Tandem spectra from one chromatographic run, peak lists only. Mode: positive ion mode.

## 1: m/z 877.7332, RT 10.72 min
    m/z: 547.4708 Int.: 4
    m/z: 548.4737 Int.: 7
    m/z: 575.5020 Int.: 22
    m/z: 576.5057 Int.: 40
    m/z: 577.5172 Int.: 69
    m/z: 578.5203 Int.: 100
    m/z: 579.5342 Int.: 4
    m/z: 580.5337 Int.: 8
    m/z: 603.5338 Int.: 40
    m/z: 604.5372 Int.: 73
    m/z: 605.5501 Int.: 21
    m/z: 606.5524 Int.: 42
    m/z: 634.5848 Int.: 7
    m/z: 860.7773 Int.: 10

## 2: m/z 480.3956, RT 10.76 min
    m/z: 88.1128 Int.: 68
    m/z: 89.1149 Int.: 38
    m/z: 90.1197 Int.: 6
    m/z: 167.9908 Int.: 29
    m/z: 462.2418 Int.: 10
    m/z: 463.3820 Int.: 5
    m/z: 480.3954 Int.: 100

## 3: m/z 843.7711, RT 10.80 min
    m/z: 71.0848 Int.: 1
    m/z: 163.1467 Int.: 1
    m/z: 261.2160 Int.: 2
    m/z: 543.4196 Int.: 1
    m/z: 547.4661 Int.: 3
    m/z: 548.4666 Int.: 6
    m/z: 561.5374 Int.: 1
    m/z: 563.5378 Int.: 12
    m/z: 563.5608 Int.: 5
    m/z: 565.5604 Int.: 5
    m/z: 565.5819 Int.: 2
    m/z: 572.4672 Int.: 4
    m/z: 572.4931 Int.: 2
    m/z: 573.4684 Int.: 1
    m/z: 573.5011 Int.: 7
    m/z: 575.4913 Int.: 1
    m/z: 575.5134 Int.: 1
    m/z: 587.5363 Int.: 4
    m/z: 589.5457 Int.: 9
    m/z: 598.4779 Int.: 3
    m/z: 601.5289 Int.: 2
    m/z: 756.5695 Int.: 4
    m/z: 825.7647 Int.: 5
    m/z: 825.8157 Int.: 1
    m/z: 826.6312 Int.: 2
    m/z: 826.7173 Int.: 2
    m/z: 826.7935 Int.: 2
    m/z: 843.7832 Int.: 100

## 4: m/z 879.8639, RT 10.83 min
    m/z: 549.4890 Int.: 26
    m/z: 550.4918 Int.: 41
    m/z: 577.5192 Int.: 66
    m/z: 578.5228 Int.: 93
    m/z: 579.5344 Int.: 47
    m/z: 580.5372 Int.: 70
    m/z: 605.5507 Int.: 68
    m/z: 606.5541 Int.: 100
    m/z: 607.5682 Int.: 22
    m/z: 608.5693 Int.: 43
    m/z: 634.5870 Int.: 5
    m/z: 862.7969 Int.: 6
    m/z: 877.0137 Int.: 5

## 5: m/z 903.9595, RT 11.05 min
    m/z: 602.5179 Int.: 7
    m/z: 603.5342 Int.: 55
    m/z: 604.5375 Int.: 100
    m/z: 605.5526 Int.: 6
    m/z: 606.5557 Int.: 6
    m/z: 886.7972 Int.: 6

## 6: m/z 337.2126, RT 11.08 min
    m/z: 59.0627 Int.: 100
    m/z: 279.0992 Int.: 4
    m/z: 337.2099 Int.: 50

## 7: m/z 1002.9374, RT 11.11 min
    m/z: 88.1120 Int.: 11
    m/z: 603.5347 Int.: 1
    m/z: 901.7991 Int.: 1
    m/z: 943.7938 Int.: 1
    m/z: 984.9462 Int.: 1
    m/z: 984.9869 Int.: 1
    m/z: 999.7300 Int.: 1
    m/z: 1002.9340 Int.: 100

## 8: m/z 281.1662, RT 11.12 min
    m/z: 121.0258 Int.: 4
    m/z: 122.0303 Int.: 3
    m/z: 123.0316 Int.: 4
    m/z: 149.0231 Int.: 52
    m/z: 150.0263 Int.: 76
    m/z: 151.0281 Int.: 100
    m/z: 206.0888 Int.: 11
    m/z: 207.0929 Int.: 21
    m/z: 281.1689 Int.: 21

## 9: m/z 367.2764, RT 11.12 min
    m/z: 88.1128 Int.: 100
    m/z: 89.1162 Int.: 35

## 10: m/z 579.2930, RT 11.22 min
    m/z: 301.1411 Int.: 100
    m/z: 579.2937 Int.: 19

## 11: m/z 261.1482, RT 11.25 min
    m/z: 98.9746 Int.: 68
    m/z: 99.9779 Int.: 21
    m/z: 140.9802 Int.: 10
    m/z: 142.0884 Int.: 31
    m/z: 159.0263 Int.: 86
    m/z: 201.0661 Int.: 48
    m/z: 243.0013 Int.: 53
    m/z: 244.1247 Int.: 100
    m/z: 244.1545 Int.: 40

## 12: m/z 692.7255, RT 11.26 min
    m/z: 149.1325 Int.: 3
    m/z: 181.1601 Int.: 5
    m/z: 195.1719 Int.: 3
    m/z: 199.1657 Int.: 4
    m/z: 211.2465 Int.: 3
    m/z: 219.2119 Int.: 9
    m/z: 237.2229 Int.: 26
    m/z: 255.2316 Int.: 46
    m/z: 265.2492 Int.: 4
    m/z: 283.2601 Int.: 3
    m/z: 301.1418 Int.: 27
    m/z: 302.1391 Int.: 20
    m/z: 302.1571 Int.: 10
    m/z: 369.3504 Int.: 5
    m/z: 413.2673 Int.: 74
    m/z: 414.2727 Int.: 100
    m/z: 421.4805 Int.: 20
    m/z: 551.4905 Int.: 9
    m/z: 551.5286 Int.: 6
    m/z: 577.5146 Int.: 13
    m/z: 657.5739 Int.: 3
    m/z: 674.6597 Int.: 5
    m/z: 675.6868 Int.: 4
    m/z: 675.7115 Int.: 14
    m/z: 692.7322 Int.: 71

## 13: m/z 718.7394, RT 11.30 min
    m/z: 184.0709 Int.: 4
    m/z: 245.2267 Int.: 4
    m/z: 263.2366 Int.: 9
    m/z: 281.2467 Int.: 8
    m/z: 577.5188 Int.: 100
    m/z: 603.5366 Int.: 5
    m/z: 718.7455 Int.: 31

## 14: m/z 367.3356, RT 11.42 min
    m/z: 88.1126 Int.: 100
    m/z: 89.1160 Int.: 35

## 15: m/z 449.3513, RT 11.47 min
    m/z: 59.0626 Int.: 100

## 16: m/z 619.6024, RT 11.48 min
    m/z: 71.0864 Int.: 2
    m/z: 113.1310 Int.: 1
    m/z: 301.1374 Int.: 4
    m/z: 619.6057 Int.: 100

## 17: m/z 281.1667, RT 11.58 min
    m/z: 121.0279 Int.: 5
    m/z: 149.0235 Int.: 54
    m/z: 150.0253 Int.: 80
    m/z: 151.0270 Int.: 100
    m/z: 205.0850 Int.: 5
    m/z: 206.0894 Int.: 8
    m/z: 207.0903 Int.: 17
    m/z: 281.1653 Int.: 28

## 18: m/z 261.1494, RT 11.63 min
    m/z: 88.1124 Int.: 8
    m/z: 98.9749 Int.: 100
    m/z: 99.9782 Int.: 11
    m/z: 102.1255 Int.: 9
    m/z: 140.0017 Int.: 25
    m/z: 141.0100 Int.: 43
    m/z: 142.0331 Int.: 19
    m/z: 142.0412 Int.: 7
    m/z: 158.9929 Int.: 26
    m/z: 159.0326 Int.: 39
    m/z: 159.9346 Int.: 11
    m/z: 160.0020 Int.: 8
    m/z: 160.0140 Int.: 15
    m/z: 160.0336 Int.: 8
    m/z: 183.9985 Int.: 8
    m/z: 184.0885 Int.: 8
    m/z: 200.1394 Int.: 30
    m/z: 201.0107 Int.: 4
    m/z: 201.0283 Int.: 17
    m/z: 201.0607 Int.: 78
    m/z: 242.9771 Int.: 56
    m/z: 244.1144 Int.: 14
    m/z: 244.1530 Int.: 66

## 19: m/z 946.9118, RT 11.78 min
    m/z: 589.5547 Int.: 21
    m/z: 603.5335 Int.: 3
    m/z: 617.5902 Int.: 2
    m/z: 647.6331 Int.: 30
    m/z: 649.6471 Int.: 60
    m/z: 659.5989 Int.: 7
    m/z: 675.6644 Int.: 5
    m/z: 929.8889 Int.: 7
    m/z: 946.9066 Int.: 100

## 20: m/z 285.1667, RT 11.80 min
    m/z: 62.9819 Int.: 3
    m/z: 88.1151 Int.: 2
    m/z: 100.0403 Int.: 1
    m/z: 142.0854 Int.: 9
    m/z: 147.1161 Int.: 3
    m/z: 155.0307 Int.: 16
    m/z: 158.9580 Int.: 1
    m/z: 166.9744 Int.: 2
    m/z: 166.9872 Int.: 3
    m/z: 173.0323 Int.: 2
    m/z: 173.0499 Int.: 1
    m/z: 181.0151 Int.: 13
    m/z: 183.9516 Int.: 6
    m/z: 184.1327 Int.: 3
    m/z: 199.0337 Int.: 8
    m/z: 199.9647 Int.: 2
    m/z: 203.1054 Int.: 1
    m/z: 224.9767 Int.: 7
    m/z: 226.9788 Int.: 3
    m/z: 227.0013 Int.: 18
    m/z: 229.1017 Int.: 12
    m/z: 249.0848 Int.: 4
    m/z: 249.1877 Int.: 3
    m/z: 267.1894 Int.: 8
    m/z: 268.1879 Int.: 3
    m/z: 268.2047 Int.: 3
    m/z: 285.1687 Int.: 100

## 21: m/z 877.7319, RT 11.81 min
    m/z: 575.5069 Int.: 9
    m/z: 576.5076 Int.: 20
    m/z: 577.5146 Int.: 59
    m/z: 578.5220 Int.: 100
    m/z: 603.5341 Int.: 22
    m/z: 604.5343 Int.: 59
    m/z: 605.5478 Int.: 11
    m/z: 606.5515 Int.: 20
    m/z: 860.7836 Int.: 4

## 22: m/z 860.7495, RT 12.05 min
    m/z: 59.0613 Int.: 1
    m/z: 473.4213 Int.: 1
    m/z: 547.4764 Int.: 1
    m/z: 561.4861 Int.: 7
    m/z: 563.4979 Int.: 3
    m/z: 563.5397 Int.: 2
    m/z: 573.4949 Int.: 1
    m/z: 575.5033 Int.: 8
    m/z: 575.5527 Int.: 1
    m/z: 577.5115 Int.: 1
    m/z: 587.5011 Int.: 1
    m/z: 587.5394 Int.: 1
    m/z: 589.5131 Int.: 8
    m/z: 601.5255 Int.: 1
    m/z: 603.5407 Int.: 1
    m/z: 604.5427 Int.: 1
    m/z: 765.4991 Int.: 1
    m/z: 775.5572 Int.: 1
    m/z: 778.5330 Int.: 1
    m/z: 778.5660 Int.: 1
    m/z: 782.5526 Int.: 1
    m/z: 795.5560 Int.: 1
    m/z: 800.4073 Int.: 1
    m/z: 800.4407 Int.: 1
    m/z: 800.7601 Int.: 1
    m/z: 802.5905 Int.: 1
    m/z: 808.5082 Int.: 1
    m/z: 825.8901 Int.: 1
    m/z: 842.8932 Int.: 1
    m/z: 843.6525 Int.: 3
    m/z: 843.7340 Int.: 1
    m/z: 843.7581 Int.: 1
    m/z: 843.7853 Int.: 1
    m/z: 843.8530 Int.: 1
    m/z: 843.8951 Int.: 4
    m/z: 860.7620 Int.: 100

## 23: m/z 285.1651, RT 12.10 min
    m/z: 88.1123 Int.: 3
    m/z: 142.0834 Int.: 3
    m/z: 155.0296 Int.: 14
    m/z: 165.0050 Int.: 3
    m/z: 173.0390 Int.: 2
    m/z: 181.0134 Int.: 7
    m/z: 184.1031 Int.: 1
    m/z: 226.9960 Int.: 33
    m/z: 227.0295 Int.: 2
    m/z: 229.1050 Int.: 11
    m/z: 267.1927 Int.: 3
    m/z: 268.1452 Int.: 2
    m/z: 285.1678 Int.: 100

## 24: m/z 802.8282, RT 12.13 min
    m/z: 97.1024 Int.: 6
    m/z: 111.1161 Int.: 5
    m/z: 125.1320 Int.: 5
    m/z: 139.1470 Int.: 5
    m/z: 181.1925 Int.: 5
    m/z: 184.0731 Int.: 8
    m/z: 189.1655 Int.: 4
    m/z: 195.2116 Int.: 4
    m/z: 207.1718 Int.: 6
    m/z: 211.1687 Int.: 5
    m/z: 219.1745 Int.: 18
    m/z: 225.1851 Int.: 6
    m/z: 239.2058 Int.: 4
    m/z: 253.2129 Int.: 8
    m/z: 255.2333 Int.: 6
    m/z: 267.2352 Int.: 9
    m/z: 269.2495 Int.: 9
    m/z: 277.2481 Int.: 6
    m/z: 281.2534 Int.: 5
    m/z: 295.2607 Int.: 6
    m/z: 309.2803 Int.: 5
    m/z: 329.3206 Int.: 23
    m/z: 347.3302 Int.: 88
    m/z: 357.3510 Int.: 11
    m/z: 364.1985 Int.: 5
    m/z: 365.3425 Int.: 100
    m/z: 375.3584 Int.: 18
    m/z: 393.3782 Int.: 16
    m/z: 413.2647 Int.: 26
    m/z: 421.4810 Int.: 21
    m/z: 619.4750 Int.: 5
    m/z: 743.4484 Int.: 12
    m/z: 744.5376 Int.: 5
    m/z: 749.4764 Int.: 6
    m/z: 785.5560 Int.: 13
    m/z: 785.8083 Int.: 42

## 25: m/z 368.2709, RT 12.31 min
    m/z: 88.1126 Int.: 100
    m/z: 89.1156 Int.: 52
    m/z: 90.1194 Int.: 7
    m/z: 199.9662 Int.: 4
    m/z: 323.3184 Int.: 5
    m/z: 368.2657 Int.: 60

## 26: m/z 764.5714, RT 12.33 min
    m/z: 102.1282 Int.: 4
    m/z: 184.0726 Int.: 2
    m/z: 493.4268 Int.: 7
    m/z: 519.4435 Int.: 2
    m/z: 521.4561 Int.: 3
    m/z: 547.4724 Int.: 3
    m/z: 547.4921 Int.: 2
    m/z: 575.4947 Int.: 1
    m/z: 579.5348 Int.: 29
    m/z: 623.5064 Int.: 4
    m/z: 663.4611 Int.: 2
    m/z: 764.5666 Int.: 100

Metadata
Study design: Aedes albopictus were reared under short-day (diapause-inducing) or long-day (diapause-averting) photoperiod. Eggs were snap-frozen 11 days after oviposition. The study compares metabolomic and lipidomic profiles of diapausing and non-diapausing eggs.
Method: QTOF positive mode
Run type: pooled QC
Project: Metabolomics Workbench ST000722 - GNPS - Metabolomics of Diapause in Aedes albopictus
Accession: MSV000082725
